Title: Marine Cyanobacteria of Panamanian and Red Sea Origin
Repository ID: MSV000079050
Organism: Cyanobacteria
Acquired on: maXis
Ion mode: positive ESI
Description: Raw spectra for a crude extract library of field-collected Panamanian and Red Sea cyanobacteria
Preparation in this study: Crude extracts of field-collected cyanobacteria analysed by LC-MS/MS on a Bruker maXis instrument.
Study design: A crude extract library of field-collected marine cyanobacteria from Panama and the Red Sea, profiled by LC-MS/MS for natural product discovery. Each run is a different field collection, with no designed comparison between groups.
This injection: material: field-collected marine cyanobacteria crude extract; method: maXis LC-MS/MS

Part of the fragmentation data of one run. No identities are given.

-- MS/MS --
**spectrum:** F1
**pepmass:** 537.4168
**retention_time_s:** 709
Ion m/z	Height [%]
537.4131	100
535.4952	11
535.4574	5
535.3907	7
535.3376	4
534.4731	8
520.4225	6
477.3703	8
442.2999	8
441.2960	43
383.2283	6
311.2585	7
255.1593	7
249.1512	5
211.0795	6
185.1514	7
124.0856	5
122.0969	9
105.0690	5
103.8669	7

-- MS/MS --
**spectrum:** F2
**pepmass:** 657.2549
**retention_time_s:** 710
Ion m/z	Height [%]
657.2492	100
655.4412	4
654.4354	5
642.2351	5
641.2335	9
640.2415	7
639.2363	23
625.2252	5
610.2160	8
609.2110	7
608.2189	9
607.2079	22
593.1943	4
582.2241	5
581.2090	16
580.2170	7
579.2166	28
562.2508	4
547.1798	5
539.2215	4
533.1721	4
529.3657	4
520.1745	4
493.1781	6
457.7889	5
457.2745	6
456.2788	4
239.0921	5

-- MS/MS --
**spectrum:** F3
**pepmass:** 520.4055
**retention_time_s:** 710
Ion m/z	Height [%]
520.4000	100
518.3657	4
517.3404	5
408.2781	3
296.1483	13
278.1394	9
271.1556	3
260.1241	3
252.1478	4
251.1463	5
250.1432	28
237.1062	3
233.1638	3
232.1378	6
219.1022	4
209.1157	7
208.1328	5
204.1388	3
191.1064	11
190.1225	5
181.1228	3
173.0966	3
167.0689	3
163.1110	11
163.0726	3
149.0956	9
145.0980	3
121.0984	3

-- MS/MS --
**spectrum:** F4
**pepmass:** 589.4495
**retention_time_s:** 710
Ion m/z	Height [%]
589.4435	100
587.4250	3
537.3358	3
533.3798	7
503.2386	3
481.2825	3
480.2649	4
479.3221	4
479.2608	10
477.3167	3
463.3009	3
381.2552	3
367.1381	6
309.2034	3
287.1506	6
269.1348	3
229.0650	3
213.0759	26
195.0662	9
193.0497	5
185.0784	4
177.0905	6
167.0714	6
165.0545	3
149.0596	5
142.0582	3
121.0676	5
111.0465	3

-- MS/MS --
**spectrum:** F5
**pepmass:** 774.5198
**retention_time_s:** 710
Ion m/z	Height [%]
774.5140	100
772.4987	35
717.4643	9
715.4902	9
714.4910	16
713.4766	5
712.4745	6
697.4976	5
696.4956	5
662.3901	7
605.3421	6
602.3671	7
600.3522	5
374.1574	8
351.1831	6
335.1692	9
334.1631	21
316.1550	5
310.1682	5
306.1713	7
295.1171	30
289.1647	6
288.1604	11
278.1109	5
277.1066	15
260.1681	6
251.1257	5
249.1125	10

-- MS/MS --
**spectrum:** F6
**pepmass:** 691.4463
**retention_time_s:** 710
Ion m/z	Height [%]
691.4387	100
689.4780	12
688.4729	9
633.4349	4
632.4378	9
631.4174	11
579.3146	4
520.3073	4
519.2902	6
480.3255	3
463.2203	3
459.2778	4
408.1772	3
407.1654	5
325.1631	8
308.1524	3
269.1059	9
264.1328	3
262.1125	3
261.1068	3
253.1034	3
252.0947	10
251.0921	39
233.0813	12
223.0951	4
206.0908	4
205.0865	17
189.0972	3

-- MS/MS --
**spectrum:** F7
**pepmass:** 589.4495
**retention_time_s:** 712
Ion m/z	Height [%]
589.4413	100
587.5137	3
587.4133	2
533.3804	3
479.2646	5
463.3141	3
421.2561	3
419.2325	2
400.2765	3
399.2755	5
387.2644	2
337.1643	2
294.1302	3
269.1353	2
249.1100	2
214.0806	2
213.0754	12
211.0577	5
195.0657	10
193.1167	4
193.0487	5
181.1046	2
177.0868	2
169.1012	4
167.0688	7
151.0422	2
149.0591	2
142.0591	3

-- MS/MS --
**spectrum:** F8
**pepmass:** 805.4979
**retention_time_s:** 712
Ion m/z	Height [%]
805.5092	50
802.6341	14
802.5522	13
787.4899	11
749.4258	15
745.4824	15
732.4211	19
731.4120	13
694.3692	18
693.3634	31
676.3685	17
675.3538	14
638.2964	15
637.2989	43
619.2907	19
582.2373	14
581.2356	46
529.3134	18
528.2995	34
527.3007	92
472.2895	12
472.2408	50
471.2354	100
416.1802	24
415.1748	82
205.1215	18
163.1107	50
149.0590	14

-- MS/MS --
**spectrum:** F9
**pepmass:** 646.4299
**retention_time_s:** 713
Ion m/z	Height [%]
646.4202	9
644.4492	10
643.5536	5
643.4620	8
630.6216	9
627.5519	5
547.4969	4
509.3257	5
465.3396	6
408.3421	5
390.2496	5
376.2055	5
360.1915	9
342.1860	5
324.2142	8
306.1998	5
305.2449	10
288.2396	7
287.2338	20
269.1976	4
262.2548	10
216.1360	6
203.1807	4
172.1355	6
158.1130	8
141.1091	14
140.1069	100
123.0847	6

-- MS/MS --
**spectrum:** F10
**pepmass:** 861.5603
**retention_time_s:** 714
Ion m/z	Height [%]
861.5537	3
750.4315	4
749.4250	9
731.4136	6
694.3698	4
693.3635	11
675.3490	3
638.3062	3
637.2978	5
619.2868	2
581.2408	2
563.2281	5
528.3038	7
527.3028	22
472.2434	7
471.2380	21
443.3039	5
442.3011	30
441.2989	100
416.1788	7
415.1769	25
267.1226	2
219.1736	2
163.1132	3
149.0608	3

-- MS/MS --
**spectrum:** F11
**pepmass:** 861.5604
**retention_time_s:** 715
Ion m/z	Height [%]
861.5500	6
859.5382	2
750.4272	4
749.4267	7
732.4182	3
731.4142	4
694.3659	4
693.3633	9
675.3555	3
638.3019	3
637.3016	4
619.2911	3
528.3016	6
527.2996	11
472.2418	4
471.2380	12
443.3059	5
442.3016	32
441.2982	100
416.1820	2
415.1750	12
315.1589	2
163.1114	3

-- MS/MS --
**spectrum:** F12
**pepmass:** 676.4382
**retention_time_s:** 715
Ion m/z	Height [%]
676.4316	100
674.4591	12
673.5167	2
661.4236	3
660.4178	9
659.4233	11
658.5150	1
658.4197	20
636.4292	2
604.4005	2
603.3975	1
602.3951	5
576.5340	1
478.3173	1
477.3238	2
472.2933	2
421.2567	3
391.2891	1
372.2471	5
361.2411	1
354.3679	1
305.1683	1
294.1372	4
293.1700	2
262.2486	1
250.1493	2
208.1271	1
204.0684	1
